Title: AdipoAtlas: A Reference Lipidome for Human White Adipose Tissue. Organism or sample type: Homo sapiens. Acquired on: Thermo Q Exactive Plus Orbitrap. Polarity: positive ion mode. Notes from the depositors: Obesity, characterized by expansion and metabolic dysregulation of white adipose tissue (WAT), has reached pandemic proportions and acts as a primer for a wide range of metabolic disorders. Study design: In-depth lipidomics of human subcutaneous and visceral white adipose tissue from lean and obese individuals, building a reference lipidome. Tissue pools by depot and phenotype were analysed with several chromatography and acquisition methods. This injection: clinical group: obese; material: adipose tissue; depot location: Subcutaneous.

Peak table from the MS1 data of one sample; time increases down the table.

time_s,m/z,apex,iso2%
18,223.096,4.7e5,-
18,183.061,2.0e6,-
19,205.048,2.3e5,-
19,235.012,3.5e5,-
20,212.074,1.8e6,-
20,187.004,2.6e5,-
20,200.004,2.4e6,-
20,205.994,6.8e5,-
20,204.994,4.9e5,-
20,198.997,3.1e5,-
21,203.995,1.4e6,-
21,177.113,3.8e5,-
21,182.032,3.2e5,-
21,167.048,2.9e5,-
21,198.997,2.7e5,-
21,298.347,2.4e5,-
21,162.969,1.5e6,-
21,153.113,9.1e5,-
21,192.124,5.1e5,-
21,176.093,3.4e5,-
21,219.135,2.6e5,-
22,151.098,1.2e6,-
22,165.113,8.2e5,-
22,199.189,7.5e5,-
22,178.109,5.2e5,-
22,190.109,5.2e5,-
22,180.124,3.1e5,-
22,179.129,2.8e5,-
22,204.124,2.8e5,-
22,217.119,2.7e5,-
22,167.093,2.6e5,-
22,186.112,2.3e5,-
23,183.061,1.7e6,-
23,176.023,1.1e6,-
24,193.986,5.2e5,-
24,214.084,2.9e5,-
24,158.154,1.2e6,-
24,164.967,6.9e5,-
25,162.969,1.5e6,-
25,166.052,2.8e5,-
25,201.002,2.8e5,-
25,210.058,9.8e5,-
26,165.113,7.0e5,-
26,194.140,3.5e5,-
26,214.095,3.1e5,-
27,183.061,1.2e6,-
27,171.149,6.0e5,-
28,214.095,2.3e5,-
29,184.003,6.4e5,-
29,243.117,4.5e5,-
29,202.013,3.7e5,-
29,165.048,3.3e5,-
29,215.978,1.5e6,10
29,440.267,9.8e5,4
29,354.239,5.6e5,-
29,372.241,4.4e5,-
29,233.005,3.4e5,-
29,320.316,3.2e5,-
29,400.273,2.3e5,-
30,201.976,1.0e6,-
30,292.284,5.7e5,-
30,275.258,5.3e5,-
30,203.971,3.9e5,-
30,355.215,3.0e5,-
30,416.267,1.7e6,4
30,336.311,1.4e6,-
30,488.325,8.2e5,-
30,444.299,7.9e5,-
30,319.284,6.6e5,-
30,364.342,6.2e5,-
30,529.230,5.9e5,21
30,408.368,3.7e5,-
30,497.257,3.1e5,-
31,213.033,1.9e6,4
31,460.294,1.6e6,-
31,475.297,8.6e5,-
31,504.320,8.2e5,-
31,532.352,4.7e5,-
31,169.086,3.6e5,-
31,452.394,3.6e5,-
31,421.223,2.7e5,-
31,235.000,2.3e5,-
31,163.098,1.1e6,-
31,492.324,1.0e6,-
31,165.114,6.5e5,-
31,165.077,3.5e5,-
31,230.059,2.9e5,-
33,548.347,3.0e5,-
33,864.765,5.8e5,-
33,860.770,5.8e5,-
33,906.830,5.3e5,-
33,863.789,4.7e5,-
33,512.416,4.2e5,-
33,928.832,4.2e5,-
33,918.812,3.6e5,-
33,842.724,3.6e5,-
33,889.769,3.4e5,-
33,764.676,3.3e5,-
33,950.818,3.2e5,-
33,952.833,3.0e5,-
33,797.743,3.0e5,-
33,889.804,2.9e5,-
33,869.743,2.9e5,-
33,931.852,2.5e5,-
33,895.759,2.5e5,-
33,879.743,2.4e5,-
34,708.512,2.7e6,-
34,893.800,5.5e5,-
34,906.776,5.2e5,-
34,834.755,4.8e5,-
34,976.650,4.4e5,-
34,615.496,4.3e5,-
34,314.277,3.7e5,-
34,579.526,3.5e5,-
34,916.796,3.5e5,-
34,902.746,3.4e5,-
34,862.751,3.4e5,-
34,736.543,3.1e5,-
34,838.750,3.1e5,-
34,920.772,2.9e5,-
34,556.442,2.7e5,-
34,867.784,2.7e5,-
34,930.776,2.6e5,-
34,808.739,2.5e5,-
34,766.692,7.1e5,-
34,643.588,4.7e5,-
34,619.529,4.5e5,-
34,616.385,4.0e5,-
34,936.647,2.8e5,-
35,391.495,7.9e5,-
35,462.289,7.0e5,-
35,423.326,2.8e6,-
35,1108.846,2.6e6,42
35,516.442,2.4e6,-
35,566.411,2.2e6,-
35,564.397,1.3e6,-
35,425.288,1.2e6,-
35,552.433,6.0e5,-
36,324.217,1.3e6,-
36,392.373,1.3e6,-
36,441.788,1.2e6,-
37,305.248,2.3e6,-
37,934.640,2.1e6,-
37,174.957,2.0e6,-
37,583.378,1.7e6,-
37,436.400,1.4e6,-
37,621.601,1.2e6,-
37,450.343,1.2e6,-
37,307.263,1.2e6,-
37,331.155,9.8e5,-
37,371.316,2.6e6,-
37,372.275,2.4e6,-
37,419.315,2.3e6,-
37,364.342,2.2e6,-
37,664.660,2.2e6,-
37,312.326,2.1e6,-
37,422.311,2.1e6,-
37,431.316,2.1e6,-
37,630.619,1.9e6,-
37,364.357,1.9e6,-
37,593.414,1.7e6,-
37,658.540,1.6e6,-
37,622.614,1.6e6,-
37,388.342,1.6e6,-
37,583.513,1.5e6,-
37,305.168,1.5e6,-
37,890.782,1.5e6,-
37,570.444,1.5e6,-
37,287.201,1.4e6,-
37,383.331,1.3e6,-
37,494.369,1.3e6,-
37,417.337,1.3e6,-
37,716.473,1.3e6,-
37,361.222,1.3e6,-
37,286.238,1.2e6,-
37,526.361,1.1e6,-
37,640.589,1.1e6,-
37,531.275,1.1e6,-
37,521.457,9.0e5,-
38,295.210,2.8e6,-
38,343.154,2.5e6,-
38,550.556,2.2e6,-
38,366.373,2.0e6,-
38,793.711,1.9e6,-
38,337.274,1.5e6,-
38,349.237,1.3e6,-
38,342.300,1.3e6,-
38,480.405,1.1e6,-
38,644.561,9.2e5,-
38,896.771,2.2e6,-
38,292.285,2.0e6,-
38,352.321,1.6e6,-
38,601.519,1.6e6,-
38,586.542,1.5e6,-
38,295.227,1.2e6,-
38,223.097,1.2e6,-
38,618.546,1.1e6,-
39,384.375,2.7e6,-
39,172.141,2.3e6,-
39,165.051,2.2e6,-
39,281.139,2.2e6,-
39,620.598,2.2e6,-
39,417.218,1.9e6,-
39,226.123,1.8e6,-
39,376.306,1.7e6,-
39,325.201,1.7e6,-
39,558.510,1.6e6,-
39,255.232,1.6e6,-
39,409.310,1.5e6,-
39,845.742,1.4e6,-
39,354.337,1.4e6,-
39,607.622,1.3e6,-
39,273.185,1.3e6,-
39,867.526,2.7e6,-
39,925.805,2.7e6,-
39,289.237,2.6e6,-
39,172.116,2.6e6,-
39,313.163,2.4e6,-
39,792.708,2.4e6,-
39,392.288,2.3e6,-
39,610.416,2.2e6,-
39,211.169,2.2e6,-
39,924.802,2.2e6,-
39,647.617,2.1e6,-
39,311.258,2.1e6,-
39,237.185,1.9e6,-
39,662.572,1.8e6,-
39,287.237,1.8e6,-
39,922.787,1.7e6,-
39,253.180,1.6e6,-
39,805.707,1.6e6,-
39,200.128,1.6e6,-
39,606.544,1.5e6,-
39,428.365,1.4e6,-
39,633.638,1.4e6,-
39,518.494,1.4e6,-
39,554.390,1.4e6,-
39,510.489,1.3e6,-
39,340.285,1.3e6,-
39,682.487,1.3e6,-
39,538.396,1.3e6,-
39,239.164,1.2e6,-
39,340.357,1.2e6,-
39,766.692,1.1e6,-
40,330.264,2.7e6,-
40,370.295,2.3e6,-
40,908.864,2.1e6,-
40,556.494,2.0e6,-
40,862.786,2.0e6,-
40,473.265,2.0e6,-
40,523.473,1.9e6,-
40,609.529,1.8e6,-
40,249.206,1.8e6,-
40,566.391,1.7e6,-
40,471.329,1.6e6,-
40,261.243,1.5e6,-
40,195.138,1.5e6,-
40,273.221,1.4e6,-
40,270.243,1.3e6,-
40,253.144,1.3e6,-
40,289.253,1.2e6,-
40,463.378,2.9e6,-
40,323.222,2.6e6,-
40,303.232,2.6e6,-
40,660.557,2.2e6,-
40,358.259,2.1e6,-
40,567.281,2.1e6,-
40,264.253,2.1e6,-
40,172.097,2.0e6,-
40,301.216,1.9e6,-
40,251.164,1.8e6,-
40,221.074,1.8e6,-
40,269.248,1.8e6,-
40,191.180,1.7e6,-
40,425.288,1.6e6,-
40,360.238,1.6e6,-
40,331.002,1.6e6,-
40,223.133,1.6e6,-
40,515.356,1.5e6,-
40,400.306,1.5e6,-
40,256.264,1.5e6,-
40,388.242,1.5e6,-
40,796.740,1.4e6,-
40,155.047,1.4e6,-
40,319.227,1.3e6,-
40,429.319,1.3e6,-
40,617.512,1.3e6,-
40,221.154,1.2e6,-
40,209.117,1.2e6,-
40,153.091,1.2e6,-
40,293.248,1.2e6,-
40,246.170,1.1e6,-
40,193.122,1.1e6,-
41,239.128,2.9e6,-
41,416.366,2.8e6,-
41,211.133,2.5e6,-
41,466.338,2.2e6,-
41,404.350,2.2e6,-
41,510.364,2.0e6,-
41,446.377,1.9e6,-
41,249.185,1.9e6,-
41,235.169,1.9e6,-
41,523.255,1.8e6,-
41,193.159,1.7e6,-
41,225.149,1.6e6,-
41,239.085,1.6e6,-
41,306.264,1.5e6,-
41,193.107,1.3e6,-
41,317.115,1.2e6,-
41,526.361,1.2e6,-
41,269.175,1.1e6,-
41,151.112,1.0e6,-
41,152.071,2.6e6,-
41,259.084,2.2e6,-
41,289.216,1.9e6,-
41,305.269,1.8e6,-
41,280.264,1.7e6,-
41,194.097,1.5e6,-
41,181.122,1.3e6,-
41,223.169,1.3e6,-
41,273.131,1.3e6,-
41,230.129,1.3e6,-
41,227.128,1.2e6,-
41,185.117,1.2e6,-
42,245.111,2.3e6,-
42,322.295,1.7e6,-
42,355.246,1.5e6,-
42,344.243,1.5e6,-
42,480.426,1.5e6,-
42,427.303,1.4e6,-
42,268.139,1.3e6,-
42,169.122,1.3e6,-
42,267.159,1.1e6,-
42,225.160,1.0e6,-
42,233.211,9.4e5,-
42,193.144,2.8e6,-
42,229.141,2.8e6,-
42,519.303,2.7e6,-
42,377.326,2.3e6,-
42,408.369,2.2e6,-
42,494.405,2.2e6,-
42,675.676,2.0e6,-
42,363.310,1.9e6,-
42,237.133,1.7e6,-
42,155.107,1.6e6,-
42,399.308,1.5e6,-
42,460.255,1.4e6,-
42,273.167,1.4e6,-
42,224.149,1.4e6,-
42,474.306,1.3e6,-
42,444.332,1.3e6,-
42,441.174,1.3e6,-
42,508.456,1.2e6,-
42,322.259,1.2e6,-
42,453.167,1.1e6,-
42,335.279,1.1e6,-
42,206.078,1.1e6,-
42,451.163,1.0e6,-
43,450.379,2.5e6,-
43,309.227,1.4e6,-
43,201.074,1.1e6,-
43,252.217,1.6e6,-
43,441.788,1.3e6,-
43,385.292,9.5e5,-
44,352.306,2.7e6,-
44,366.322,2.4e6,-
44,509.468,1.7e6,-
44,244.206,1.5e6,-
44,300.199,1.3e6,-
44,296.243,1.3e6,-
44,459.351,1.3e6,-
44,240.196,9.9e5,-
44,214.180,2.5e6,-
44,515.356,7.4e5,-
44,611.420,7.2e5,-
45,254.160,1.2e6,-
45,369.233,2.7e6,-
45,567.281,2.5e6,-
45,452.395,2.5e6,-
45,582.458,2.2e6,-
45,538.432,2.2e6,-
45,180.059,2.0e6,-
45,264.269,2.0e6,-
45,488.358,1.8e6,-
45,193.097,1.7e6,-
45,294.279,1.7e6,-
45,443.334,1.4e6,-
45,598.416,1.3e6,-
45,524.452,1.2e6,-
45,244.227,1.1e6,-
45,568.479,1.1e6,-
45,171.149,1.1e6,-
45,638.448,1.0e6,-
45,445.636,1.0e6,-
45,718.646,9.9e5,-
45,334.479,9.4e5,-
45,454.338,8.3e5,-
45,267.183,8.3e5,-
45,289.191,7.2e5,-
45,333.131,7.0e5,-
